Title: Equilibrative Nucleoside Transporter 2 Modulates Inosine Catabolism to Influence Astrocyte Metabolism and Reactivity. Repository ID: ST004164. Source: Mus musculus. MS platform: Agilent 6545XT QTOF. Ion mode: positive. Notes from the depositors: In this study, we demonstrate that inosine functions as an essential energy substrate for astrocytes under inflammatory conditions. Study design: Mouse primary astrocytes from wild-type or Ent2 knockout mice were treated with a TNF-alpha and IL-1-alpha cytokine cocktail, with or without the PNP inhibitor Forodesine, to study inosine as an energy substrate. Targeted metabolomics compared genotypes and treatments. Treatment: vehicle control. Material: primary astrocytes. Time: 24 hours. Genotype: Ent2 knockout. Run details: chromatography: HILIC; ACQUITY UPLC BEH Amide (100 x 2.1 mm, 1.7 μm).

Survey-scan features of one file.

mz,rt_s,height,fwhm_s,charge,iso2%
659.285,48,1.7e3,2,-,-
654.331,49,1.9e4,2,1,4
695.357,49,1.0e4,2,1,5
589.325,49,3.3e3,2,1,-
637.304,49,2.3e3,2,1,-
371.100,49,4.5e3,3,1,18
463.129,49,3.6e3,2,1,22
223.063,49,3.3e3,2,1,-
554.174,49,3.0e3,3,1,29
531.273,49,2.6e3,3,1,-
543.341,49,2.5e3,2,-,-
502.315,49,1.8e3,2,-,-
434.312,50,4.3e4,2,1,-
491.358,50,1.6e4,1,-,-
473.264,50,1.2e4,2,1,-
398.241,50,1.2e4,2,1,-
297.082,50,2.3e3,2,1,-
163.075,50,1.9e3,2,-,-
437.193,50,1.8e3,2,-,-
393.287,50,5.2e5,2,1,1
376.260,50,2.5e5,2,1,1
415.212,51,6.9e4,3,1,2
432.237,51,2.1e4,2,1,-
119.086,51,6.2e3,3,1,-
368.982,51,2.7e3,8,-,-
135.081,51,2.4e3,3,-,-
281.137,51,2.0e3,3,-,-
135.017,51,6.0e3,19,-,-
370.978,51,2.6e3,9,-,-
288.288,51,2.4e3,4,1,-
721.926,51,2.1e3,7,-,-
279.180,55,4.2e3,2,-,-
428.285,56,2.0e4,2,1,-
384.259,56,2.0e4,2,1,-
472.311,56,1.5e4,2,1,-
516.336,56,9.9e3,2,1,10
340.233,56,9.7e3,2,1,-
560.363,56,5.6e3,2,1,-
345.187,56,4.1e3,2,-,-
443.232,56,3.9e3,2,1,-
